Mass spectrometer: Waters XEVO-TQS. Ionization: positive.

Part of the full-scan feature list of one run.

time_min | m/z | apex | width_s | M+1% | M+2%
2.95 | 160.097 | 4.1e6 | 32 | - | -
2.95 | 200.486 | 4.0e6 | 35 | - | -
2.95 | 141.022 | 3.6e6 | 32 | - | -
2.95 | 164.705 | 3.3e6 | 47 | - | -
2.95 | 174.883 | 3.3e6 | 38 | - | -
2.95 | 184.036 | 3.2e6 | 25 | - | -
2.95 | 200.358 | 3.2e6 | 19 | - | -
2.95 | 183.972 | 3.1e6 | 35 | - | -
2.95 | 174.947 | 3.0e6 | 41 | - | -
2.95 | 316.021 | 2.9e6 | 22 | - | -
2.95 | 278.704 | 2.7e6 | 47 | - | -
2.95 | 183.844 | 2.7e6 | 25 | - | -
2.95 | 158.945 | 2.6e6 | 35 | - | -
2.95 | 268.911 | 2.6e6 | 19 | - | -
2.95 | 338.616 | 2.5e6 | 16 | - | -
2.95 | 421.635 | 2.2e6 | 83 | - | -
2.95 | 179.811 | 2.1e6 | 51 | - | -
3.01 | 278.512 | 1.8e6 | 35 | - | -
3.06 | 270.063 | 4.5e6 | 70 | - | -
3.11 | 269.423 | 3.7e6 | 54 | - | -
3.11 | 252.525 | 3.4e6 | 70 | - | -
3.11 | 251.117 | 3.0e6 | 79 | - | -
3.11 | 356.858 | 2.2e6 | 63 | - | -
3.11 | 129.245 | 2.1e6 | 19 | - | -
3.11 | 167.074 | 2.1e6 | 16 | - | -
3.11 | 167.010 | 1.8e6 | 25 | - | -
3.11 | 270.319 | 1.6e6 | 22 | - | -
3.11 | 304.243 | 1.6e6 | 74 | - | -
3.16 | 267.567 | 4.9e6 | 76 | - | -
3.16 | 252.717 | 4.7e6 | 99 | - | -
3.16 | 250.604 | 4.7e6 | 60 | - | -
3.16 | 253.037 | 4.5e6 | 54 | - | -
3.16 | 250.924 | 4.2e6 | 57 | - | -
3.16 | 252.845 | 3.7e6 | 73 | - | -
3.16 | 270.191 | 3.6e6 | 76 | - | -
3.16 | 250.540 | 3.5e6 | 87 | - | -
3.16 | 268.207 | 3.5e6 | 70 | - | -
3.16 | 267.439 | 3.5e6 | 63 | - | -
3.16 | 251.181 | 2.4e6 | 76 | - | -
3.16 | 162.337 | 1.9e6 | 32 | - | -
3.16 | 356.602 | 1.6e6 | 70 | - | -
3.16 | 146.591 | 1.5e6 | 96 | - | -
3.16 | 271.983 | 1.5e6 | 35 | - | -
3.16 | 179.427 | 1.3e6 | 19 | - | -
3.16 | 255.021 | 1.1e6 | 19 | - | -
3.22 | 269.615 | 4.7e6 | 70 | - | -
3.22 | 267.503 | 4.4e6 | 63 | - | -
3.22 | 270.127 | 4.3e6 | 60 | - | -
3.22 | 250.732 | 4.2e6 | 66 | - | -
3.22 | 250.860 | 3.9e6 | 63 | - | -
3.22 | 268.143 | 3.9e6 | 66 | - | -
3.22 | 356.730 | 3.3e6 | 19 | - | -
3.22 | 252.461 | 3.2e6 | 63 | - | -
3.22 | 358.906 | 3.0e6 | 60 | - | -
3.22 | 267.375 | 2.7e6 | 51 | - | -
3.22 | 341.752 | 2.7e6 | 22 | - | -
3.22 | 422.211 | 2.4e6 | 99 | - | -
3.22 | 359.099 | 2.3e6 | 41 | - | -
3.22 | 271.727 | 2.0e6 | 28 | - | -
3.22 | 268.271 | 1.9e6 | 41 | - | -
3.22 | 270.255 | 1.9e6 | 35 | - | -
3.27 | 252.781 | 3.7e6 | 79 | - | -
3.27 | 250.476 | 3.2e6 | 90 | - | -
3.27 | 394.815 | 2.5e6 | 74 | - | -
3.27 | 146.719 | 2.5e6 | 44 | - | -
3.27 | 358.842 | 2.4e6 | 99 | - | -
3.27 | 358.394 | 2.4e6 | 71 | - | -
3.27 | 367.228 | 2.0e6 | 22 | - | -
3.27 | 272.047 | 1.9e6 | 41 | - | -
3.27 | 271.919 | 1.7e6 | 35 | - | -
3.27 | 358.266 | 1.7e6 | 68 | - | -
3.27 | 356.986 | 1.6e6 | 35 | - | -
3.27 | 304.371 | 1.6e6 | 51 | - | -
3.27 | 356.538 | 1.4e6 | 54 | - | -
3.27 | 254.957 | 1.4e6 | 35 | - | -
3.27 | 336.824 | 1.3e6 | 41 | - | -
3.32 | 252.653 | 3.9e6 | 73 | - | -
3.32 | 250.796 | 3.7e6 | 57 | - | -
3.32 | 250.668 | 3.6e6 | 66 | - | -
3.32 | 358.778 | 2.8e6 | 80 | - | -
3.32 | 358.522 | 2.4e6 | 73 | - | -
3.32 | 421.699 | 2.3e6 | 61 | - | -
3.32 | 253.165 | 2.2e6 | 28 | - | -
3.32 | 341.688 | 2.2e6 | 51 | - | -
3.32 | 356.794 | 2.0e6 | 71 | - | -
3.32 | 339.448 | 1.9e6 | 61 | - | -
3.32 | 341.496 | 1.7e6 | 64 | - | -
3.32 | 271.599 | 1.5e6 | 38 | - | -
3.38 | 252.589 | 4.4e6 | 66 | - | -
3.38 | 394.943 | 3.4e6 | 60 | - | -
3.38 | 252.909 | 3.2e6 | 93 | - | -
3.38 | 252.397 | 3.0e6 | 32 | - | -
3.38 | 341.432 | 2.6e6 | 25 | - | -
3.38 | 269.359 | 2.6e6 | 51 | - | -
3.38 | 250.348 | 2.2e6 | 51 | - | -
3.38 | 359.034 | 2.1e6 | 54 | - | -
3.38 | 395.199 | 2.1e6 | 83 | - | -
3.38 | 271.855 | 2.0e6 | 54 | - | -
3.38 | 339.704 | 2.0e6 | 54 | - | -
3.38 | 339.320 | 1.4e6 | 77 | - | -
3.38 | 343.801 | 1.3e6 | 38 | - | -
3.38 | 235.498 | 1.3e6 | 19 | - | -
3.38 | 366.651 | 1.2e6 | 32 | - | -
3.43 | 253.101 | 3.8e6 | 73 | - | -
3.43 | 422.083 | 3.7e6 | 22 | - | -
3.43 | 250.412 | 3.0e6 | 47 | - | -
3.43 | 394.623 | 2.7e6 | 28 | - | -
3.43 | 421.955 | 2.4e6 | 47 | - | -
3.43 | 358.586 | 2.4e6 | 89 | - | -
3.43 | 341.880 | 1.8e6 | 51 | - | -
3.43 | 304.179 | 1.6e6 | 87 | - | -
3.43 | 254.765 | 1.5e6 | 22 | - | -
3.43 | 356.346 | 1.5e6 | 28 | - | -
3.43 | 279.280 | 1.3e6 | 28 | - | -
3.43 | 235.883 | 1.3e6 | 28 | - | -
3.43 | 341.304 | 1.3e6 | 22 | - | -
3.43 | 179.683 | 1.2e6 | 41 | - | -
3.43 | 339.384 | 1.1e6 | 25 | - | -
3.48 | 250.988 | 3.9e6 | 70 | - | -
3.48 | 421.763 | 3.0e6 | 80 | - | -
3.48 | 422.275 | 2.5e6 | 52 | - | -
3.48 | 341.624 | 2.0e6 | 106 | - | -
3.48 | 358.330 | 2.0e6 | 61 | - | -
3.48 | 421.507 | 1.7e6 | 38 | - | -
3.48 | 428.675 | 1.7e6 | 68 | - | -
3.48 | 339.832 | 1.6e6 | 61 | - | -
3.48 | 303.923 | 1.5e6 | 54 | - | -
3.48 | 267.311 | 1.1e6 | 28 | - | -
3.53 | 252.973 | 3.6e6 | 60 | - | -
3.53 | 251.053 | 3.6e6 | 79 | - | -
3.53 | 358.714 | 3.2e6 | 28 | - | -
3.53 | 358.458 | 2.7e6 | 83 | - | -
3.53 | 395.007 | 2.6e6 | 41 | - | -
3.53 | 138.718 | 1.6e6 | 16 | - | -
3.59 | 422.147 | 2.4e6 | 102 | - | -
3.59 | 395.391 | 2.1e6 | 52 | - | -
3.59 | 303.987 | 1.8e6 | 44 | - | -
3.59 | 366.907 | 1.4e6 | 44 | - | -
3.59 | 149.919 | 1.3e6 | 102 | - | -
3.64 | 428.868 | 2.4e6 | 44 | - | -
3.64 | 421.891 | 2.2e6 | 77 | - | -
3.64 | 341.368 | 2.1e6 | 68 | - | -
3.64 | 342.008 | 2.1e6 | 44 | - | -
3.64 | 421.827 | 2.0e6 | 121 | - | -
3.64 | 279.216 | 1.9e6 | 54 | - | -
3.64 | 367.164 | 1.7e6 | 54 | - | -
3.64 | 136.030 | 1.6e6 | 19 | - | -
3.64 | 421.571 | 1.5e6 | 35 | - | -
3.64 | 149.983 | 1.4e6 | 51 | - | -
3.64 | 369.980 | 1.3e6 | 61 | - | -
3.69 | 347.577 | 3.5e6 | 42 | - | -
3.69 | 395.071 | 2.5e6 | 169 | - | -
3.69 | 146.911 | 2.0e6 | 57 | - | -
3.69 | 341.816 | 1.8e6 | 58 | - | -
3.69 | 367.036 | 1.7e6 | 83 | - | -
3.69 | 341.944 | 1.6e6 | 68 | - | -
3.69 | 344.697 | 1.5e6 | 30 | - | -
3.69 | 356.666 | 1.5e6 | 106 | - | -
3.69 | 233.706 | 1.3e6 | 32 | - | -
3.69 | 254.509 | 1.1e6 | 41 | - | -
3.74 | 358.971 | 2.6e6 | 87 | - | -
3.74 | 395.327 | 2.0e6 | 68 | - | -
3.74 | 135.902 | 2.0e6 | 36 | - | -
3.74 | 370.044 | 1.8e6 | 33 | - | -
3.74 | 359.163 | 1.6e6 | 80 | - | -
3.74 | 343.673 | 1.4e6 | 49 | - | -
3.74 | 343.608 | 1.0e6 | 38 | - | -
3.80 | 366.779 | 2.2e6 | 58 | - | -
3.80 | 136.158 | 1.7e6 | 49 | - | -
3.80 | 339.640 | 1.6e6 | 39 | - | -
3.80 | 339.896 | 1.5e6 | 77 | - | -
3.80 | 369.916 | 1.4e6 | 28 | - | -
3.80 | 150.111 | 1.1e6 | 25 | - | -
3.85 | 348.217 | 4.1e6 | 26 | - | -
3.85 | 344.953 | 1.7e6 | 23 | - | -
3.85 | 136.094 | 1.6e6 | 22 | - | -
3.85 | 344.825 | 1.4e6 | 23 | - | -
3.85 | 150.239 | 1.4e6 | 36 | - | -
3.85 | 344.761 | 1.4e6 | 23 | - | -
3.85 | 135.774 | 1.3e6 | 33 | - | -
3.85 | 370.236 | 1.3e6 | 36 | - | -
3.85 | 345.081 | 1.3e6 | 16 | - | -
3.90 | 395.263 | 2.2e6 | 118 | - | -
3.90 | 366.972 | 1.6e6 | 83 | - | -
3.90 | 345.017 | 1.5e6 | 33 | - | -
3.90 | 252.333 | 1.5e6 | 71 | - | -
3.90 | 135.838 | 1.5e6 | 19 | - | -
3.90 | 118.939 | 1.4e6 | 39 | - | -
3.90 | 150.047 | 1.3e6 | 90 | - | -
3.90 | 135.646 | 1.3e6 | 28 | - | -
3.90 | 149.791 | 1.1e6 | 33 | - | -
3.90 | 181.347 | 9.6e5 | 49 | - | -
3.96 | 358.650 | 2.2e6 | 96 | - | -
3.96 | 422.339 | 1.8e6 | 80 | - | -
3.96 | 119.131 | 1.7e6 | 49 | - | -
4.01 | 395.135 | 2.9e6 | 68 | - | -
4.08 | 346.041 | 1.0e6 | 49 | - | -
4.13 | 135.966 | 1.8e6 | 42 | - | -
4.13 | 339.768 | 1.7e6 | 74 | - | -
4.13 | 304.371 | 1.5e6 | 73 | - | -
